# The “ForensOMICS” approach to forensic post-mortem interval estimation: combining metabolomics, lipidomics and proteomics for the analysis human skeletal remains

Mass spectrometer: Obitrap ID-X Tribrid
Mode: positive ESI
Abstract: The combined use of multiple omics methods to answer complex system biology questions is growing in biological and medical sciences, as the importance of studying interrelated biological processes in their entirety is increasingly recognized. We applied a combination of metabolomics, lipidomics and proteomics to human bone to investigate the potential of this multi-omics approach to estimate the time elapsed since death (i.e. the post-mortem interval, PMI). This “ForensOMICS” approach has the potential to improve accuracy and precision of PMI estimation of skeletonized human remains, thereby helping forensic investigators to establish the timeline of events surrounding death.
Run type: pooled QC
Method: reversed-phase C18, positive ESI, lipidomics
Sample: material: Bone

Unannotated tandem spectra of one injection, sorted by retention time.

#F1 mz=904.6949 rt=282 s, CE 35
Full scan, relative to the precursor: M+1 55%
strong (>30%): 791.257 241.080 360.873 409.995 300.782 324.678 254.715 368.866 324.710 247.904 146.848 133.086 129.946

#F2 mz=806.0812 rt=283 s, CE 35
strong (>30%): 89.060 184.074 736.931 267.224 133.086 339.874 232.042 175.142 150.969 123.091 109.868 96.963 109.886

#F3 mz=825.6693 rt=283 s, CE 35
strong (>30%): 399.999 813.458 184.074 704.393 634.977 127.933 139.008 153.836 127.000 121.856 128.171 110.152 119.133 101.947 93.990 93.903

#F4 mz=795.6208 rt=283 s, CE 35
strong (>30%): 505.353 227.201 293.212 555.897 89.060 133.086 341.390 455.335 264.007 153.189 151.172 264.026 456.511 116.911 109.101 122.929 126.069
medium (5-30%): 101.938 87.044

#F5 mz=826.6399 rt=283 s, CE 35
strong (>30%): 467.375 184.074 507.370 467.026 119.085 539.400 485.064 125.096 109.101 251.146 139.132 136.056 136.818 118.161 93.070
medium (5-30%): 97.080 102.870

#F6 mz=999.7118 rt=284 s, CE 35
strong (>30%): 999.709
medium (5-30%): 911.618 717.460 782.952
weak (<5%): 711.482 448.843 121.921 147.102 131.875 125.075 129.116 107.086 108.145

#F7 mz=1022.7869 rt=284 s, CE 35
strong (>30%): 871.529 378.004 1022.779 562.283 729.039 301.063 135.117 196.133 141.899 129.046 114.088

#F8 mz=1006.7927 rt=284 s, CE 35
strong (>30%): 722.494 675.516 676.520 345.026 262.809 215.169 424.505

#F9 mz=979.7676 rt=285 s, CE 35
strong (>30%): 615.500 404.681 293.212 892.597 533.342 304.901 358.713 295.226 635.183 347.191 267.289 182.118 134.870
medium (5-30%): 109.101 109.919 118.131 124.063 117.835

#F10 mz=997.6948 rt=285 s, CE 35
strong (>30%): 997.701
weak (<5%): 133.086 932.675 876.535 559.620 825.209 451.834 359.852 775.277 843.025 911.505 324.230 110.854 110.858 109.101

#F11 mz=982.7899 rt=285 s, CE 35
strong (>30%): 617.513 589.482 581.786 426.289 955.698 417.201 109.101 133.086 120.009 99.908

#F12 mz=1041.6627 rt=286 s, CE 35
strong (>30%): 894.594 648.473
medium (5-30%): 848.588 133.086 894.684 795.524 694.480 586.914 793.363 426.762 547.407 605.142 634.454 521.803 482.737 198.006 401.056 326.267 153.028

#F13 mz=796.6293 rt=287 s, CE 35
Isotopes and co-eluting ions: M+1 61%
strong (>30%): 737.474 227.201 743.581 589.481 467.374 506.357 339.291 505.356 109.101 334.717 259.208 133.086 493.395 178.946 89.060 117.129 95.086 133.101 102.035 101.876 121.848 115.064 108.971

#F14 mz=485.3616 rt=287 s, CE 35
strong (>30%): 485.357
medium (5-30%): 89.060 250.128 232.780 145.092 97.925 176.872 139.082 253.054 106.896

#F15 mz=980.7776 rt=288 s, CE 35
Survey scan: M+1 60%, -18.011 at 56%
strong (>30%): 645.478 121.101 422.810 107.086 245.030 615.499 948.806 488.043 613.488 185.957 145.102 109.101 127.168 105.070 134.143

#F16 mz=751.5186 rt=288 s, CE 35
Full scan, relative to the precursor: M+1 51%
strong (>30%): 751.521
weak (<5%): 386.250 709.249 645.513 447.308 275.106 216.128 138.029 115.151 135.899

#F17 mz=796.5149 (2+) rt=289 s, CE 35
strong (>30%): 796.523
medium (5-30%): 1571.043 1570.041 173.458
weak (<5%): 147.355 1572.051 467.374 133.086 505.353 147.365 261.223 589.481 147.346 743.578 505.315 221.139 227.202 313.274 1309.189 957.352 147.375 761.577 1158.091 1314.614 407.963 1140.872 481.354 246.513

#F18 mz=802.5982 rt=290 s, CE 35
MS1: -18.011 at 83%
strong (>30%): 184.074
medium (5-30%): 784.584 734.565 89.060 391.663 125.000 316.972 737.123
weak (<5%): 161.881 657.460 356.210 448.788 133.086 225.126 152.076 95.085 118.142 93.070 129.169 102.955

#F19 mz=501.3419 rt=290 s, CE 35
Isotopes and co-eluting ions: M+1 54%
strong (>30%): 501.341
weak (<5%): 403.368 175.134 94.050 122.990

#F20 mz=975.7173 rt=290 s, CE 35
strong (>30%): 975.707
medium (5-30%): 887.622 277.217 957.700 629.475 406.427
weak (<5%): 251.060 153.029 186.130 187.955 108.968 109.883 100.041

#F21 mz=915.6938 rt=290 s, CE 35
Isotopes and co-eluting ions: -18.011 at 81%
strong (>30%): 915.686
medium (5-30%): 645.475 689.494 897.601 557.431
weak (<5%): 804.775 778.692 846.450 217.265 123.130 127.981 106.895

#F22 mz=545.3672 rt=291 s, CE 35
strong (>30%): 545.366
weak (<5%): 471.127 91.042 302.129 297.699 155.865 75.917

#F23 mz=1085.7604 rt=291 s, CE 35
strong (>30%): 1085.755
weak (<5%): 353.650 643.373 579.189 773.323 344.413 363.844 127.987 155.062 138.999 117.892 106.119 117.989

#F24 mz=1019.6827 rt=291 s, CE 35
strong (>30%): 582.293 686.968 455.895 452.376 133.086 202.258 192.942

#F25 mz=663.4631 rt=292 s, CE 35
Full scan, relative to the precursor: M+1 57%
strong (>30%): 663.469
weak (<5%): 607.395 551.330 495.268 439.205 383.142 327.079 89.060 381.203 595.434 439.920 265.204 237.011 441.190 450.162 218.997 487.979 240.105 135.831 152.942

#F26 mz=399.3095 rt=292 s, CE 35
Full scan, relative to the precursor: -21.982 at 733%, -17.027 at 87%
strong (>30%): 399.309
weak (<5%): 296.296 237.792 292.130 281.003 82.091

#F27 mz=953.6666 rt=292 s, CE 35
strong (>30%): 953.675
weak (<5%): 133.086 906.867 359.275 748.458 293.212 538.460 509.188 399.994 487.238 393.737 299.972 448.365 277.218 366.032 505.723 153.830 159.917 133.101 105.966 148.908 104.884 137.978 116.010 114.121 99.903 109.101

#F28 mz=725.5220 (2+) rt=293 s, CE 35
strong (>30%): 133.086 173.460 177.112 147.356
medium (5-30%): 147.366 1212.867 717.509 1166.855 341.341 147.346 199.125 131.070 1124.828 967.411 218.138 691.001 147.338 761.240 580.311 323.684 586.607 173.102 147.377 228.466 147.327 170.460 134.090 137.709

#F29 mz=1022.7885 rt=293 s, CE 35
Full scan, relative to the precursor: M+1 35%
strong (>30%): 945.730 533.902 233.011 121.101 170.956 136.076 103.847 109.101

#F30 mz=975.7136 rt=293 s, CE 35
strong (>30%): 975.708
medium (5-30%): 887.622 177.112 801.597 568.983 457.141 548.361
weak (<5%): 313.884 257.934 123.102

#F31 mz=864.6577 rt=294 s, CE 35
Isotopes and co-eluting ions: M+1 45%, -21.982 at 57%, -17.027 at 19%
strong (>30%): 133.086 227.128 293.212 801.589 509.384 177.113 547.366 613.485 583.175 846.676 599.505 425.011 335.720 514.674 333.690 246.808 153.987 134.067 175.839
medium (5-30%): 152.850 101.080

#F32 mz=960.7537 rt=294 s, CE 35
strong (>30%): 704.482 133.086 629.474 692.325 594.138 389.945 609.211 143.897 169.950 120.982 118.152
medium (5-30%): 109.872 105.003 97.062

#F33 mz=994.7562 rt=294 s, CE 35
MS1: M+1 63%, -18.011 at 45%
strong (>30%): 994.748 293.212 573.984 107.086 878.395 135.117 243.986 212.200 185.005 185.181
medium (5-30%): 109.101 119.086 106.894

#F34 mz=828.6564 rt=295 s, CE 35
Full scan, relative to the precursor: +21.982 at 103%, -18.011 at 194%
strong (>30%): 184.073
medium (5-30%): 338.410 332.378 427.181 351.898 344.025 376.688 184.865 277.166 168.045 178.214 141.864 108.857 92.942 98.088

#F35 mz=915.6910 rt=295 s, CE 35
strong (>30%): 915.688
medium (5-30%): 610.455 718.036 551.963 745.744 371.887 405.332 493.030
weak (<5%): 155.893 118.124 133.894 120.977 103.101

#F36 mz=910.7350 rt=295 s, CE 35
strong (>30%): 133.086 724.062 175.091 330.187 220.209 258.922 291.117 162.047 161.918
medium (5-30%): 100.976

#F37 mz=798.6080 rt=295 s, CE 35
strong (>30%): 177.112 133.086 89.060 631.684 408.386 87.044 684.522 328.250 181.831 121.101
medium (5-30%): 125.878 95.086

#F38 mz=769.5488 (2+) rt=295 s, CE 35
strong (>30%): 133.086 177.112 173.461 221.139 769.549
medium (5-30%): 147.362 147.352 341.341 385.370 229.652 1212.892 283.176 1300.927 1125.822 1004.620 243.153 1080.796 1102.166 147.342 677.408 155.099 1066.579 219.123 1093.664 353.218 143.392 233.973 309.192

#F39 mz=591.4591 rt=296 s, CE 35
strong (>30%): 591.458 573.489 573.443
medium (5-30%): 293.212 353.374 370.061 430.986 89.060 539.192 453.749 165.156 308.219 219.867 186.035

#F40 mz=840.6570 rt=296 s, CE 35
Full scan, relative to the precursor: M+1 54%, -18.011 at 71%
strong (>30%): 523.359 267.015 380.232 170.118 109.101 647.555 93.070 95.086 147.854 89.060 96.989 92.006

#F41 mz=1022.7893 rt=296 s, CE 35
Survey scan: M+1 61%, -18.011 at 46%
strong (>30%): 675.358 237.043 203.023 229.129 180.113 301.768 110.857

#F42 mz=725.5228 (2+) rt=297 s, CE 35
strong (>30%): 133.086 173.462 177.112
medium (5-30%): 221.139 199.126 725.522 175.097 717.512 134.089 1168.848 341.342 265.164 173.453 974.998 131.070 385.368 397.245 1125.829 353.220 916.572 1004.622 1256.911 1092.672 161.117 1080.800 309.191 623.962
weak (<5%): 562.530

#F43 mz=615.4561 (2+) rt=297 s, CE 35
strong (>30%): 617.476
medium (5-30%): 335.220 173.458
weak (<5%): 133.086

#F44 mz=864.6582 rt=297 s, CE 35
strong (>30%): 133.086 547.366 556.976 509.388 847.100 309.375 117.091 164.875 95.975
medium (5-30%): 126.844 112.004 107.915 113.040

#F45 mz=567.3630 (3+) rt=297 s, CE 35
strong (>30%): 173.461 177.112 147.357
medium (5-30%): 147.367 221.139 147.376 226.951 147.347 283.176 959.735 327.203 613.614 529.031 634.932 225.933 446.916 209.714 174.230 343.551 343.232 401.458 330.431 231.313 147.384 147.338 147.328 140.122 150.154

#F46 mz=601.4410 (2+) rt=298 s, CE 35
strong (>30%): 133.086 173.457 177.112
medium (5-30%): 584.475 134.089 221.139 397.244 117.091 313.312 178.116 636.380 906.576 968.857 965.721 1173.684 229.651 243.152 481.305 917.585 473.288 199.125 451.026 131.070 137.694 202.328 465.108 357.338 189.976

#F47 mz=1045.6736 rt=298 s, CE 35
strong (>30%): 533.413 523.425 866.009 855.859 505.419 434.091 670.290 450.009 439.475 673.588 320.208 404.171 241.018 196.029 176.923 163.007 136.076 127.056
medium (5-30%): 114.932

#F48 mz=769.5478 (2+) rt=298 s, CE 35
strong (>30%): 173.458 133.086 177.112
medium (5-30%): 221.138 341.342 769.544 1300.930 961.601 265.165 309.193 415.255 1301.923 1168.855 1100.685 131.070 229.651 704.810 368.862 380.395 977.422 1112.732 251.649 177.776 182.980 262.265 146.332 130.032 133.457

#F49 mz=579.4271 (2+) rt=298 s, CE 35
strong (>30%): 173.462 133.086 177.112
medium (5-30%): 663.794 360.827 610.176 294.309 773.252 243.153 242.018 301.599 331.379 197.058 142.614 206.128 177.589 136.500 134.089 111.896 122.014 124.871 125.580 115.501

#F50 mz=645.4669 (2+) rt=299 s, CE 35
strong (>30%): 173.457 133.086
medium (5-30%): 177.113 221.139 707.193 588.874 516.135 732.836 314.314 935.116 340.548 199.126 296.207 420.237 319.831 255.316 133.642 258.092 152.686 118.477 144.724 119.073

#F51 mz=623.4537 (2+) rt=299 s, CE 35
strong (>30%): 279.232 173.464 133.086 173.454 177.112
medium (5-30%): 719.871 275.207 291.163 402.900 331.463 165.862 236.639 165.546 198.780 176.395 174.578 211.421 124.019 145.028 117.091 119.240 129.916 119.550
